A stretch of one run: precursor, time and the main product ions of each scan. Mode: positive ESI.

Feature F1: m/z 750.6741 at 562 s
(750.670) 100
(88.113) 31
(453.394) 11
(477.392) 7
(575.502) 5
(491.408) 5
(561.485) 5
(451.377) 3
(505.423) 2
(533.457) 2

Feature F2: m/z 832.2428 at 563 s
(832.238) 100
(355.067) 21
(281.051) 8
(523.479) 6
(221.082) 5
(503.110) 5
(521.454) 4
(601.511) 3
(429.089) 3
(341.018) 3

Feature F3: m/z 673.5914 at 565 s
(673.590) 100
(369.352) 99
(367.334) 11
(305.254) 10
(147.114) 9
(655.641) 8
(287.275) 7
(243.221) 6
(367.352) 6
(259.242) 6

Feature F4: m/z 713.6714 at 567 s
(440.381) 100
(439.378) 64
(552.507) 53
(496.441) 39
(468.411) 30
(524.476) 25
(495.441) 15
(551.504) 14
(467.408) 13
(412.350) 12

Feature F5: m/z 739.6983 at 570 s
(466.398) 100
(440.382) 88
(578.522) 75
(439.377) 61
(465.394) 59
(522.460) 58
(550.490) 34
(494.428) 30
(521.455) 22
(468.412) 18

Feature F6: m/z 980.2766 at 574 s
(980.275) 100
(429.089) 22
(503.108) 19
(355.071) 15
(281.052) 14
(341.019) 7
(221.085) 7
(415.037) 4
(963.249) 4
(963.727) 4

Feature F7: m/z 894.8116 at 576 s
(599.495) 100
(877.715) 97
(598.490) 86
(597.480) 75
(577.517) 57
(596.475) 42
(603.535) 29
(859.708) 17
(595.470) 14
(859.771) 12

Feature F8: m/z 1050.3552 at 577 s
(1050.349) 100
(88.114) 27
(184.074) 6
(822.659) 4
(898.710) 2
(793.631) 1

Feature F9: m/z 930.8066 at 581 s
(848.678) 100
(845.664) 20
(88.114) 12
(913.739) 11
(631.526) 10
(872.683) 9
(895.764) 8
(895.627) 7
(897.688) 7
(597.478) 7

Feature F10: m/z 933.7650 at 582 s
(933.778) 100
(848.672) 25
(59.064) 3
(889.655) 1
(916.723) 1
(649.523) 1
(605.461) 1

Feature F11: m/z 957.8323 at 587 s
(899.706) 100
(875.688) 33
(957.844) 22
(875.728) 20
(799.667) 16
(913.672) 15
(922.802) 15
(771.642) 11
(940.766) 9
(940.803) 7

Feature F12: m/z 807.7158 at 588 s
(807.715) 100
(797.661) 11
(59.063) 7
(184.073) 3
(550.487) 3
(533.450) 2
(577.503) 2
(541.400) 2
(790.647) 2
(562.486) 2

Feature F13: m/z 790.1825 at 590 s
(551.496) 100
(547.460) 43
(495.444) 41
(493.416) 37
(579.529) 27
(577.499) 27
(184.074) 23
(573.485) 18
(491.406) 16
(205.165) 5

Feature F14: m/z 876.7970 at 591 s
(876.795) 100
(102.128) 41
(603.534) 3
(622.477) 2
(575.511) 2
(577.517) 2
(859.698) 2
(858.795) 2
(873.910) 1
(74.098) 1

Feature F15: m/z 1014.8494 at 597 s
(1014.840) 100
(88.113) 11
(997.686) 10
(850.698) 8
(954.698) 4
(929.729) 3
(625.538) 2
(949.732) 2
(573.498) 2
(625.516) 2

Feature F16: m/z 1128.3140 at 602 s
(1128.310) 100
(429.088) 16
(355.069) 14
(281.051) 6
(503.106) 6
(1111.282) 5
(221.084) 4
(341.017) 3
(295.103) 2
(577.122) 2

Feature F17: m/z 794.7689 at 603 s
(521.455) 100
(495.440) 90
(577.518) 81
(549.487) 75
(523.472) 48
(551.504) 18
(493.427) 10
(605.552) 7
(777.697) 5
(265.253) 3

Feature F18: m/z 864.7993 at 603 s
(864.792) 100
(88.114) 47
(577.519) 18
(551.500) 8
(605.551) 4
(847.732) 2
(549.489) 2
(861.960) 1
(591.497) 1

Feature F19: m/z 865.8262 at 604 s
(88.114) 100
(578.521) 41
(577.522) 20
(552.503) 17
(89.117) 12
(606.560) 10
(551.505) 7
(848.729) 5
(862.986) 3
(605.551) 3

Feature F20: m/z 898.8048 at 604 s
(881.749) 100
(601.512) 85
(599.498) 64
(603.526) 61
(600.507) 58
(602.522) 53
(598.491) 42
(577.509) 16
(576.506) 15
(625.512) 14

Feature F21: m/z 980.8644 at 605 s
(980.858) 100
(102.128) 23
(963.732) 9
(901.728) 3
(655.490) 1
(281.051) 1
(429.092) 1
(503.107) 1
(355.068) 1
(504.108) 1

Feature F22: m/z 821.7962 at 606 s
(548.473) 100
(524.473) 94
(576.505) 93
(523.470) 69
(547.470) 69
(522.459) 60
(575.501) 55
(550.490) 42
(521.455) 39
(604.537) 28

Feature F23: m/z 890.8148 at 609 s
(890.808) 100
(579.532) 34
(88.113) 10
(577.516) 9
(873.750) 8
(603.536) 3
(575.508) 3
(264.268) 2
(586.592) 2
(617.511) 2

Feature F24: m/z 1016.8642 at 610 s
(1016.858) 100
(999.712) 22
(956.714) 14
(88.112) 9
(999.819) 6
(999.761) 5
(957.719) 5
(999.657) 4
(882.816) 4
(852.719) 4

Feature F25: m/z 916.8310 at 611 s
(916.825) 100
(605.548) 27
(88.113) 17
(603.533) 4
(899.770) 4
(601.521) 1
(615.493) 1
(612.606) 1
(617.513) 1
(913.897) 1

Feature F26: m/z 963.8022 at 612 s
(963.804) 100
(878.733) 23
(903.734) 9
(905.753) 6
(881.725) 4
(601.513) 3
(905.715) 3
(59.063) 3
(599.513) 3
(928.792) 2

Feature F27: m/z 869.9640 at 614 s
(88.113) 100
(782.572) 61
(599.511) 53
(89.117) 48
(588.600) 35
(575.497) 26
(552.502) 17
(524.491) 17
(261.231) 12
(851.735) 11

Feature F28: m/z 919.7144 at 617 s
(88.114) 100
(919.709) 65
(89.117) 10
(604.537) 7
(603.531) 4
(916.913) 2

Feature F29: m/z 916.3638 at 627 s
(612.885) 100
(611.879) 88
(613.889) 37
(610.873) 11
(905.759) 5
(614.890) 5

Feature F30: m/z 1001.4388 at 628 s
(1001.438) 100
(905.738) 30
(102.130) 19
(919.783) 18
(656.563) 17
(932.773) 15
(984.863) 12
(654.551) 11
(933.771) 11
(699.539) 10

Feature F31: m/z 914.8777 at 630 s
(615.533) 100
(617.547) 82
(601.517) 77
(897.788) 31
(627.530) 15
(589.514) 12
(629.545) 11
(603.533) 10
(591.532) 8
(634.646) 8

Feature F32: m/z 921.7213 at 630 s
(88.113) 100
(89.116) 11
(918.916) 2

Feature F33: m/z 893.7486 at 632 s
(577.517) 100
(551.502) 63
(833.768) 38
(828.666) 21
(59.063) 17
(858.724) 17
(876.731) 15
(549.491) 11
(833.725) 10
(576.494) 10

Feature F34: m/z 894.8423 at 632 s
(894.841) 100
(88.114) 17
(578.516) 3
(552.512) 2
(834.753) 1
(551.505) 1
(829.663) 1
(579.524) 1
(859.659) 1
(859.723) 1

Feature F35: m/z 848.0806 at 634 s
(550.495) 100
(575.499) 64
(830.824) 64
(603.527) 47
(565.522) 45
(602.521) 43
(577.522) 38
(552.506) 33
(548.505) 33
(830.856) 27

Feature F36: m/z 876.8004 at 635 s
(577.514) 100
(603.530) 93
(876.794) 58
(575.499) 40
(579.528) 35
(859.770) 14
(605.540) 10
(265.252) 6
(579.091) 4
(873.998) 4

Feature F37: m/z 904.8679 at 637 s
(605.540) 100
(604.536) 89
(603.527) 75
(607.555) 51
(602.521) 50
(606.552) 45
(887.795) 23
(601.517) 16
(631.558) 10
(630.552) 6

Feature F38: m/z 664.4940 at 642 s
(369.348) 100
(629.532) 14
(608.393) 12
(552.322) 10
(367.335) 7
(577.415) 5
(647.537) 5
(647.432) 5
(496.265) 4
(563.408) 3

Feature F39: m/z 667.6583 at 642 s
(370.354) 100
(369.350) 76
(161.132) 4
(147.117) 3
(243.210) 3
(135.117) 2

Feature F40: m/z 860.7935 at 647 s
(860.786) 100
(587.538) 51
(563.536) 29
(561.518) 21
(843.769) 14
(575.496) 14
(589.549) 14
(565.557) 12
(601.517) 10
(559.502) 8

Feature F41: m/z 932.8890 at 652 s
(633.578) 100
(603.530) 86
(631.563) 37
(635.589) 36
(632.568) 21
(602.525) 16
(634.584) 15
(915.824) 13
(630.552) 11
(605.543) 10

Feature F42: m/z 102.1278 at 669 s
(102.130) 100
(60.085) 32
(60.048) 29
(58.068) 25
(74.099) 16
(72.083) 5
(57.075) 2
(53.006) 1

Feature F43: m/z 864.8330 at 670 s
(591.567) 100
(864.829) 98
(565.554) 87
(577.519) 21
(563.537) 20
(847.806) 17
(593.593) 7
(619.590) 5
(579.540) 5
(605.557) 5

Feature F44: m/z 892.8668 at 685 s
(892.860) 100
(619.600) 73
(593.587) 67
(591.565) 19
(647.631) 17
(857.704) 17
(827.663) 17
(875.845) 13
(577.519) 12
(621.618) 10

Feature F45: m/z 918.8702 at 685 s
(918.882) 100
(619.599) 74
(645.613) 63
(621.618) 31
(647.633) 16
(901.860) 12
(575.506) 8
(603.540) 6
(617.584) 5
(577.512) 4

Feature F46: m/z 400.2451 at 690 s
(88.114) 100
(400.244) 33
(74.099) 5
(295.975) 3
(220.919) 3
(339.990) 3
(121.060) 3
(279.934) 3
(116.145) 3
(102.130) 2

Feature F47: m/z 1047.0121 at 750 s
(1047.002) 100
(747.719) 17
(689.642) 17
(661.611) 17
(773.734) 4
(577.516) 3
(745.705) 2
(633.578) 2
(605.550) 2
(717.673) 2

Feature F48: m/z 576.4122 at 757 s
(576.412) 100
(559.381) 18
(516.190) 11
(102.128) 7
(447.264) 3
(277.214) 3
(133.084) 2
(88.114) 2
(177.114) 1
(186.157) 1

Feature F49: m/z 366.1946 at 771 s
(279.092) 100
(88.113) 39
(366.196) 32
(201.045) 14
(223.107) 3
(296.916) 3
(283.132) 2

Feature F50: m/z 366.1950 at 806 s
(279.093) 100
(88.113) 45
(366.200) 32
(201.047) 12
(263.016) 3
(331.953) 3

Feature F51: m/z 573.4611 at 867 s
(573.465) 100
(59.063) 20
(556.433) 7
(513.178) 4
(522.300) 3
(88.114) 2
(513.201) 2
(453.178) 2
(252.981) 1

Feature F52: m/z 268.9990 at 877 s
(251.970) 100
(268.998) 91
(186.995) 81
(104.993) 55
(144.156) 6
(167.973) 5
(128.954) 4
(252.007) 2
(209.004) 2

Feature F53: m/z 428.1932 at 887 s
(102.128) 100
(428.197) 73
(88.113) 69
(345.989) 7
(356.871) 7
(367.973) 5
(338.855) 5
(367.944) 5
(264.951) 5
(367.927) 4

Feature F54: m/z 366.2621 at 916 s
(279.093) 100
(88.113) 60
(366.263) 18
(201.046) 10
(331.256) 4
(223.109) 2

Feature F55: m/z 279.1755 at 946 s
(98.976) 100
(159.033) 71
(149.023) 60
(158.997) 45
(201.047) 26
(219.054) 20
(219.090) 17
(88.114) 11
(205.086) 6
(158.013) 4

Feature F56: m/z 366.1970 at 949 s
(279.094) 100
(88.113) 41
(366.198) 24
(201.046) 14
(263.019) 4
(305.936) 3

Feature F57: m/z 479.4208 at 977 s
(88.113) 100
(89.116) 24

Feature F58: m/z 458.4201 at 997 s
(88.114) 100
(398.298) 82
(458.420) 50
(441.322) 18
(102.129) 15
(286.169) 7
(155.033) 7
(375.205) 7
(441.282) 6
(397.298) 6

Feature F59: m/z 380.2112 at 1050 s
(102.128) 100
(279.095) 68
(88.114) 17
(297.168) 14
(259.938) 14
(301.879) 13
(201.043) 9
(251.046) 8
(319.888) 8
(285.941) 7

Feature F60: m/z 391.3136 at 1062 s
(149.023) 100
(167.034) 12
(279.159) 7
(71.087) 3
(113.133) 2
(261.148) 2

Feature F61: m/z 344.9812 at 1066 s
(344.983) 100
(262.982) 98
(328.083) 35
(181.015) 26
(104.994) 24
(328.013) 12
(263.019) 9
(240.928) 8
(180.981) 8
(225.008) 8

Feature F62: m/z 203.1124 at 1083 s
(82.999) 100
(143.056) 77
(101.009) 64
(203.112) 31
(143.018) 24
(128.957) 15
(161.067) 13
(101.951) 11
(102.011) 6
(161.962) 5

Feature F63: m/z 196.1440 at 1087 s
(196.143) 100
(113.950) 96
(154.977) 88
(112.051) 25
(154.096) 22
(179.092) 16
(69.962) 11
(71.941) 7
(136.073) 6
(54.941) 5

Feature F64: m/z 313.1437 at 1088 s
(149.024) 100
(91.055) 81
(313.143) 49
(205.085) 28
(239.071) 6
(212.112) 4
(88.117) 3
(295.214) 2
(211.114) 2

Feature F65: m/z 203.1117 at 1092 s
(143.055) 100
(82.999) 86
(101.008) 77
(203.112) 35
(143.019) 17
(161.997) 13
(161.068) 9
(125.027) 6
(128.955) 6
(161.102) 5

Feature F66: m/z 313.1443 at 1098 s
(149.022) 100
(91.055) 66
(313.145) 43
(205.086) 27
(192.917) 4
(121.028) 4
(294.870) 4
(88.116) 3
(239.066) 3
(212.128) 3

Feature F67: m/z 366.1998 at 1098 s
(279.092) 100
(88.113) 30
(366.198) 30
(201.046) 19
(223.103) 10
(283.172) 8
(282.176) 7
(282.199) 5
(324.178) 5
(324.204) 5

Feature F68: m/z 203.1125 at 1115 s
(82.999) 100
(143.054) 79
(101.009) 48
(143.020) 26
(203.114) 26
(101.952) 13
(161.970) 7
(123.074) 5
(101.971) 4
(128.954) 4

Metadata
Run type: pooled QC
Method: reversed-phase LC-MS, positive mode, QTOF
Project: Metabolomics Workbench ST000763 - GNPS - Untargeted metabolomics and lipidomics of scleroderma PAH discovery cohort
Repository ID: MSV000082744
